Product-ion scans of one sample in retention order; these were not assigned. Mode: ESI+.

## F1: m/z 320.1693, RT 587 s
strong (>30%): 100.0439 125.0598 134.8929 140.9489 198.9337 274.8339
medium (5-30%): 109.0661 121.0169 140.9043 156.8880 161.8935 175.9762 202.9077 204.8185

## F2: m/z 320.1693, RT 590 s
strong (>30%): 100.0452 100.0762 150.8314 152.9048 156.9139 202.9019 216.8557
medium (5-30%): 143.9312 184.8958 190.8628 207.1223 215.8772 227.8177 273.2012

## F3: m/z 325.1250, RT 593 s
strong (>30%): 128.8746 180.9344 202.9055 214.8560 220.9179
medium (5-30%): 110.0021 112.8712 130.9162 140.9091 149.0109 152.9068 176.1427 192.8811 213.8754

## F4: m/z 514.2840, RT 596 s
strong (>30%): 100.0480 117.0526 119.0816 121.9562 221.0736 275.8361 405.2585
medium (5-30%): 153.1118 190.0794 281.9773 373.7854 376.0283 435.7257 505.3557

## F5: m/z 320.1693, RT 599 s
strong (>30%): 100.0463 113.0560 122.9388 202.9121
medium (5-30%): 125.9833 156.8983 156.9474 168.8966 184.8960 185.0945 186.9121 214.8551 215.8676 220.9243

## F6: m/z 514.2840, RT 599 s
strong (>30%): 100.0033 100.1117 117.0563 329.8409 336.8072 367.7880 460.1957
medium (5-30%): 100.0407 113.0239 136.0743 224.1269 327.2826 344.1679 364.2473

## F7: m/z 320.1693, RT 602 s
strong (>30%): 100.0495 101.0497 104.9367 116.8725 120.9487 150.9043 178.0648 215.8635 256.1222 286.7841
medium (5-30%): 161.0534 184.8780 198.8329 202.8986

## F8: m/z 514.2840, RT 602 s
strong (>30%): 100.0422 118.0589 279.1285 358.7927
medium (5-30%): 100.1258 101.8848 120.0789 136.0611 137.0661 214.9247 282.8857 326.7549 381.7526 382.1736

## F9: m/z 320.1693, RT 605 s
strong (>30%): 100.0487 202.9075
medium (5-30%): 101.0566 128.0579 128.9442 136.9286 140.9151 168.8961 184.8986 188.9114 201.0458 214.8550 230.0489 234.8454

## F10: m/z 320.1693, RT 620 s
strong (>30%): 100.0465 152.9023 164.8748 182.9090 202.9038 220.9137
medium (5-30%): 105.8706 127.8662 153.0562 200.9169 214.8513 215.8759 243.9232 274.8263

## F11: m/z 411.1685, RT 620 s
strong (>30%): 112.1111 232.8647
medium (5-30%): 147.0447 152.1191 152.8966 153.9074 168.0759 215.8627 244.8792 249.8766 285.7858 289.8419 294.8200 304.7925

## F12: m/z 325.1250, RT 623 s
strong (>30%): 152.8942 193.0618 202.9126 204.9147 220.9200
medium (5-30%): 123.0424 128.9996 169.8580 176.9636 183.0920 200.9224 207.0207 222.8563 228.9268

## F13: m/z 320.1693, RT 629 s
strong (>30%): 100.0491 152.8994 202.9059 215.8663 260.8520
medium (5-30%): 136.1031 136.9182 160.9607 190.8565 214.8598 220.9213 270.8189 274.8362 278.1169

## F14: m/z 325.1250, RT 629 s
strong (>30%): 138.0947 176.8713 202.9026 220.9156
medium (5-30%): 105.0725 109.0592 130.9890 134.8898 178.9509 184.8937 186.9114 215.8687 216.8580 250.0729

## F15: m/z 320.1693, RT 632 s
strong (>30%): 100.0487 118.9243
medium (5-30%): 100.0876 100.9826 111.9786 125.0613 134.9103 137.0780 156.8667 160.0843 184.8927 202.9135 231.9576 304.7346

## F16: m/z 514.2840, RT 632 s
strong (>30%): 100.0461 199.1105
medium (5-30%): 100.9322 107.0464 117.0576 143.0614 155.0619 176.9529 334.7935 335.8234 338.8369 353.2016 375.7737 496.1084

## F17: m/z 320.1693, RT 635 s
strong (>30%): 100.0463 186.9075 202.9009 203.7826 256.8251
medium (5-30%): 102.9776 113.8708 131.0540 134.8956 172.9290 201.1272 212.0805 220.9222 245.8768

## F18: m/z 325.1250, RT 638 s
strong (>30%): 138.9626 180.0904 202.9062 210.8758 220.9212 262.8694
medium (5-30%): 135.9760 176.8904 186.9046 190.8425 212.8679 221.2823 257.2769 267.8561

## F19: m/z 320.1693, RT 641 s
strong (>30%): 100.0436 102.9818 220.9263
medium (5-30%): 103.9527 118.9289 122.9361 127.1637 155.8841 160.9248 168.8925 178.8450 197.0728 222.9147 240.8460

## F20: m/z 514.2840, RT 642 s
strong (>30%): 100.0489 120.0810 171.9141
medium (5-30%): 139.0815 174.2119 181.0993 288.1873 302.8787 311.8225 334.1580 351.7735 385.7578 416.8554 435.7599

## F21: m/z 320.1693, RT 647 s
strong (>30%): 100.0484 125.0601 202.9068
medium (5-30%): 122.0571 123.0532 134.8938 143.1383 159.8926 170.9463 176.9201 184.8970 191.0878 306.1372 314.7871

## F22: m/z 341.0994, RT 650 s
strong (>30%): 119.0119 120.9489 124.0000 195.0383 202.9030 217.8403 265.8156
medium (5-30%): 119.0368 153.0282 157.8700 220.9183 222.8246 228.9349 315.8066

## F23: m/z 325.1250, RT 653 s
strong (>30%): 121.0624 202.9027 209.8504 214.8567 220.9095 232.8691
medium (5-30%): 174.8785 181.1115 184.9023 187.8725 189.8678 212.8697 213.8451 224.9094

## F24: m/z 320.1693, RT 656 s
strong (>30%): 100.0473
medium (5-30%): 105.0663 118.9208 125.0620 147.0841 156.9029 157.8965 158.9366 163.9088 182.9078 188.9232 200.9250 202.9074 286.1607

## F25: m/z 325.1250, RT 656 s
strong (>30%): 117.0646 130.9958 154.0846 202.9030
medium (5-30%): 108.0736 152.9001 163.8973 186.9206 189.8539 214.8567 214.8967 220.9143 232.8553 264.8753

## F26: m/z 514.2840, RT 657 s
strong (>30%): 100.0394 117.0507
medium (5-30%): 132.0325 177.1205 200.1620 214.0816 254.8772 288.9928 314.8734 323.9391 338.0322 347.7881 361.8885 420.1665

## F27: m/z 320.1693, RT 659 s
strong (>30%): 100.0480 134.8922 143.0285 202.9094 215.8697 256.8326
medium (5-30%): 111.8690 122.9339 130.9002 140.0417 204.0871 205.0448 220.9198 275.0818

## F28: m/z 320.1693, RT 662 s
strong (>30%): 100.0468 125.0542 184.8891
medium (5-30%): 102.0464 105.0274 109.0239 127.0522 140.9651 150.9048 153.9019 171.0588 172.8871 198.9242 202.9050

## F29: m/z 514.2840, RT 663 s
strong (>30%): 100.0507 117.0531 155.1029 157.0939 189.0875 293.1335 329.8396 362.8127
medium (5-30%): 152.0764 246.8829 247.0950 254.1516 310.7657 387.7558

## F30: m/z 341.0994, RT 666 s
strong (>30%): 202.9020 204.9032
medium (5-30%): 107.0892 115.1333 118.9380 149.9363 198.8804 220.9142 262.8823 289.8322
weak (<5%): 143.0914 184.8978 288.9943 336.8506

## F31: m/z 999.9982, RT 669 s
strong (>30%): 141.0031 995.0179
medium (5-30%): 141.0562 186.7946 464.4759 488.0154 494.9264 995.1558
weak (<5%): 394.4230 514.5892 681.7451 867.6069 992.5720 995.3965

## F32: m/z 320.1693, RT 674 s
strong (>30%): 100.0454 125.0606 202.9154
medium (5-30%): 101.0573 106.9483 126.9974 132.9013 141.0440 157.0666 160.8793 184.8948 186.9115 232.8608 266.8636

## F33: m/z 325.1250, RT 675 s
strong (>30%): 105.0294 118.9192 128.8713 130.9231 196.9127 202.9108 220.9113
medium (5-30%): 135.0480 144.9331 148.9485 152.8968 154.8748 230.0268 232.8611

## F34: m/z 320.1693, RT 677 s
strong (>30%): 100.0463 202.9067
medium (5-30%): 101.0541 118.9221 159.8956 160.8614 161.9775 164.1085 183.9085
weak (<5%): 101.0911 126.0630 165.0729 192.9796 276.8415

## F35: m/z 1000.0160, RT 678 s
strong (>30%): 100.1346
medium (5-30%): 163.0569 732.5094
weak (<5%): 115.8961 222.8933 260.1397 334.1527 347.9483 384.0658 444.3181 545.7195 607.7963 766.6124 848.2961

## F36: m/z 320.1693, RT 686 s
strong (>30%): 100.0471 202.9090
medium (5-30%): 101.0121 101.0426 128.9221 132.9339 140.9167 154.9052 158.8873 164.8200 165.0872 205.8053 215.8723 293.0366

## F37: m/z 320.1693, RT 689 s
strong (>30%): 100.0455 101.0443 138.9353 167.8998 202.9049 220.0512 274.8284
medium (5-30%): 100.0034 104.9905 157.0954 158.9923 190.0861 202.9526 220.9079

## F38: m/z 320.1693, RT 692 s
strong (>30%): 101.0530 202.9081
medium (5-30%): 100.0462 117.0503 125.0577 129.8797 143.0852 163.9359 182.9034 198.8909 220.9111 224.8766 236.0319 286.7845

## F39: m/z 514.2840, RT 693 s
strong (>30%): 100.0483 110.0694 143.1146 214.9693 417.2120
medium (5-30%): 101.0531 165.0119 308.1535 325.7440 344.8012 346.7495 347.2840 376.1613 401.8132

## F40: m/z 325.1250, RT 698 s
strong (>30%): 100.0452 112.8768 148.9113 152.8988 153.9421 164.8819 179.0150 187.8724 202.9038
medium (5-30%): 120.0562 151.8923 157.8811 218.9319 241.0916

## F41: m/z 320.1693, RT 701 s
strong (>30%): 100.0485 110.0650 202.9082
medium (5-30%): 108.0778 113.8612 122.9514 129.0714 130.9541 138.9570 144.9163 145.0191 172.9034 227.8831 266.8588

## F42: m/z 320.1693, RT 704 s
strong (>30%): 100.0485 114.9791 202.9066
medium (5-30%): 112.8982 123.9783 131.9460 140.9538 157.9081 168.8960 173.0058 182.9040 204.0639 220.9217 222.8276

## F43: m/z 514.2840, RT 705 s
strong (>30%): 117.0595 238.8750 326.8884
medium (5-30%): 105.0668 135.0773 173.0561 250.8068 266.1340 283.7937 287.8084 316.9351 340.7660 346.8998 501.8308

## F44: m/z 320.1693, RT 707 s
strong (>30%): 100.0468 202.9075 232.8303
medium (5-30%): 140.9484 150.9027 151.0333 152.9156 154.8853 156.8842 175.0362 197.8570 220.9126 220.9831 256.8280

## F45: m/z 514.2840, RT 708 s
strong (>30%): 100.0467
medium (5-30%): 100.0792 117.0564 119.0587 171.1133 188.9052 197.1253 252.0969 308.8452 335.7978 338.8174 339.8027 352.1844 379.7407

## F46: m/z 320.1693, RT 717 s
strong (>30%): 100.0472 125.0605 131.0141 182.9023 202.9097 220.9049
medium (5-30%): 111.1068 152.9009 184.9069 188.8550 188.9098 190.8466 197.8506 203.9715

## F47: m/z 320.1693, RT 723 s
strong (>30%): 100.0457 202.9022
medium (5-30%): 100.9258 118.0346 122.9724 125.0622 141.9699 152.9004 180.9792 189.0357 200.9236 214.8678 218.8598 230.8693

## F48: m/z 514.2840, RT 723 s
strong (>30%): 100.0453 141.0501 329.8399
medium (5-30%): 107.9991 115.0588 123.0800 156.9761 157.0145 226.8757 255.1294 269.0899 288.8318 370.7893 405.8089

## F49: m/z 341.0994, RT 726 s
strong (>30%): 112.9540 118.9093 152.8956 202.9025 220.9218
medium (5-30%): 113.9499 118.9621 132.9001 135.9815 170.9191 181.0711 184.8910 215.0152 242.8428

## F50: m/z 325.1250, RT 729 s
strong (>30%): 202.9088 220.9225 222.9114
medium (5-30%): 131.9197 144.8772 152.8952 187.1092 187.8710 187.9141 189.8648 199.1844 215.8610 244.8760 246.8714

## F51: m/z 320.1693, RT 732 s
strong (>30%): 100.0473 202.9079
medium (5-30%): 100.1214 101.0453 111.0449 136.9261 144.9179 161.8970 169.8993 220.9221
weak (<5%): 101.0984 156.8103 192.8685 240.8627

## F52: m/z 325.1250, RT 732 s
strong (>30%): 118.9176 123.0818 160.9588 174.8691 220.9144
medium (5-30%): 117.0019 128.8773 144.9167 183.1008 184.8942 204.9183 212.8899 214.8730 231.8635

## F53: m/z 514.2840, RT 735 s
strong (>30%): 100.0433 282.8326
medium (5-30%): 117.0502 137.0854 147.1102 161.0795 183.1644 257.1304 297.8964 310.8211 329.8346 366.2510 368.8047 490.2552

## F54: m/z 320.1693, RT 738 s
strong (>30%): 100.0515 121.0271 134.8852 140.9182 153.9077 202.9082 213.8604 269.7440
medium (5-30%): 101.0481 130.9976 182.9023 183.9072 184.8975 220.9202

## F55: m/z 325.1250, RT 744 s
strong (>30%): 140.9177 150.0757 190.8413 202.9097 204.9136 220.9235 232.8661 242.8635
medium (5-30%): 111.9139 112.1053 159.0896 184.8898 204.9545 261.9003

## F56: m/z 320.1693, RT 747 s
strong (>30%): 100.0480 102.9155 113.0597 156.8858 202.9092 215.8642
medium (5-30%): 101.0444 136.9306 140.9143 169.0946 176.9114 183.0437 184.8939 216.0415

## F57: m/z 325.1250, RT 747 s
strong (>30%): 114.0145 124.9377 135.0364 148.8716 192.8748 202.9121 264.8829
medium (5-30%): 188.8589 196.8498 204.8730 220.9154 220.9452 232.8737 244.8850

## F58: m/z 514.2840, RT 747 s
strong (>30%): 117.0530
medium (5-30%): 175.0730 225.0711 265.1261 276.8127 278.8050 292.7992 311.8285 312.1089 329.7547 339.0181 357.4316 369.7879 373.1058

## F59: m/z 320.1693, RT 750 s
strong (>30%): 100.0465 135.9019 147.9863 172.9130 182.9027 195.8662 202.9019 215.8725 242.8665
medium (5-30%): 101.0427 129.9023 184.8947 214.8533 220.9234

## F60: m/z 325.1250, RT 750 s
strong (>30%): 109.0687 153.9093 158.9161 214.8552 220.9179 230.8607 246.8571
medium (5-30%): 132.9020 156.8586 158.9487 172.8852 173.1239 174.8765 208.8307

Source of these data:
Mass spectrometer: 6530 QTOF
Run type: blank
Title: sildenafil human invitro metabolites as time
Keywords: sildenafil, metabolism
